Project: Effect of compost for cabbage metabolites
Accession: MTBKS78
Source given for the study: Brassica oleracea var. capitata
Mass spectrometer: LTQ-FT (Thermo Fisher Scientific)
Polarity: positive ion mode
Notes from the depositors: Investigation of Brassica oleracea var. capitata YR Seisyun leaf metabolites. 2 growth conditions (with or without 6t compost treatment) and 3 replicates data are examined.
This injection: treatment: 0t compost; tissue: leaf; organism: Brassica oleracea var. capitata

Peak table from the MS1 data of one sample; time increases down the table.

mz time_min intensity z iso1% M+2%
235.180 1.98 2.6e5 1 19 -
311.995 1.98 1.6e5 - - -
810.399 1.98 1.2e5 2 105 -
810.374 1.98 1.2e5 2 80 -
307.998 1.98 9.1e4 - - -
309.991 1.98 5.9e4 1 18 27
267.951 1.98 5.5e4 - - -
265.954 1.98 5.4e4 - - -
304.641 1.98 5.4e4 - - -
540.612 1.98 5.2e4 3 60 -
376.038 2.02 1.1e5 1 16 -
311.001 2.17 5.9e4 - - -
235.180 2.58 1.7e5 - - -
311.995 2.58 7.5e4 1 16 -
378.035 2.58 5.2e4 - - -
235.180 2.76 1.5e5 - - -
308.001 2.86 3.5e5 - - -
311.995 2.89 1.3e5 1 17 -
311.001 2.89 7.8e4 1 5 28
609.271 3.03 1.7e5 - - -
1123.708 3.03 1.1e5 - - -
609.301 3.03 6.0e4 - - -
611.295 3.03 5.5e4 - - -
810.417 3.15 7.9e5 2 87 -
308.001 3.15 6.5e5 1 1 79
235.180 3.15 2.8e5 1 20 -
311.995 3.15 1.6e5 1 14 7
810.400 3.15 1.1e5 - - -
810.375 3.15 1.1e5 2 82 -
309.004 3.15 8.4e4 - - -
540.613 3.15 7.0e4 3 68 -
1101.672 3.15 6.8e4 - - -
267.951 3.15 6.3e4 - - -
818.415 3.15 6.1e4 2 91 -
304.642 3.15 5.8e4 - - -
265.954 3.15 5.1e4 - - -
235.181 3.63 2.4e5 - - -
378.036 3.63 9.0e4 1 16 27
304.642 3.63 5.1e4 2 19 -
378.035 3.68 6.1e4 1 24 40
609.280 3.82 1.5e6 1 27 6
810.416 3.82 6.7e5 2 91 -
308.001 3.82 6.2e5 1 14 83
1101.698 3.82 2.8e5 - - -
311.995 3.82 1.5e5 1 16 -
810.373 3.82 1.3e5 2 81 -
818.414 3.82 6.5e4 2 69 -
267.951 3.82 5.6e4 - - -
265.954 3.82 5.2e4 - - -
235.180 3.85 2.6e5 - - -
810.399 3.85 1.4e5 2 87 -
376.038 3.85 1.1e5 1 12 -
307.998 3.85 9.4e4 - - -
1103.704 3.85 5.4e4 1 28 -
235.179 3.85 5.4e4 - - -
235.180 3.98 2.1e5 - - -
810.417 4.27 7.1e5 2 85 -
311.995 4.27 1.4e5 - - -
810.399 4.27 1.2e5 2 89 -
376.038 4.27 1.1e5 - - -
810.374 4.27 1.0e5 2 91 -
378.035 4.27 9.1e4 - - -
311.001 4.27 8.8e4 - - -
309.004 4.27 7.8e4 1 6 -
818.414 4.27 6.9e4 1 24 -
236.184 4.27 5.4e4 - - -
308.002 4.40 2.0e5 - - -
311.995 4.61 1.1e5 - - -
378.035 4.66 6.5e4 - - -
309.004 4.75 6.5e4 - - -
311.001 4.75 5.1e4 - - -
311.995 4.85 1.1e5 - - -
235.180 5.02 1.9e5 - - -
810.416 5.13 5.6e5 2 82 -
308.001 5.13 4.8e5 1 11 80
235.180 5.13 2.2e5 1 19 -
376.038 5.13 9.0e4 - - -
378.035 5.13 7.1e4 - - -
311.995 5.17 1.1e5 - - -
810.399 5.17 8.5e4 2 85 -
810.374 5.17 8.1e4 2 91 -
307.994 5.17 5.6e4 1 13 93
308.000 5.20 3.6e5 1 15 107
308.002 5.32 2.4e5 - - -
235.180 5.44 2.1e5 - - -
378.035 5.44 7.2e4 - - -
308.001 5.55 3.1e5 - - -
235.181 5.58 1.2e5 - - -
308.000 5.68 3.8e5 1 15 16
235.180 5.68 1.9e5 1 23 -
810.373 5.68 8.8e4 2 87 -
810.399 5.68 8.7e4 2 88 -
307.998 5.68 7.5e4 1 15 81
378.035 5.68 6.6e4 - - -
311.001 5.68 5.5e4 - - -
308.001 5.88 5.1e5 1 4 -
810.417 5.88 4.8e5 2 87 -
235.181 5.88 2.6e5 1 18 -
311.995 5.88 1.4e5 1 16 -
376.039 5.88 9.2e4 - - -
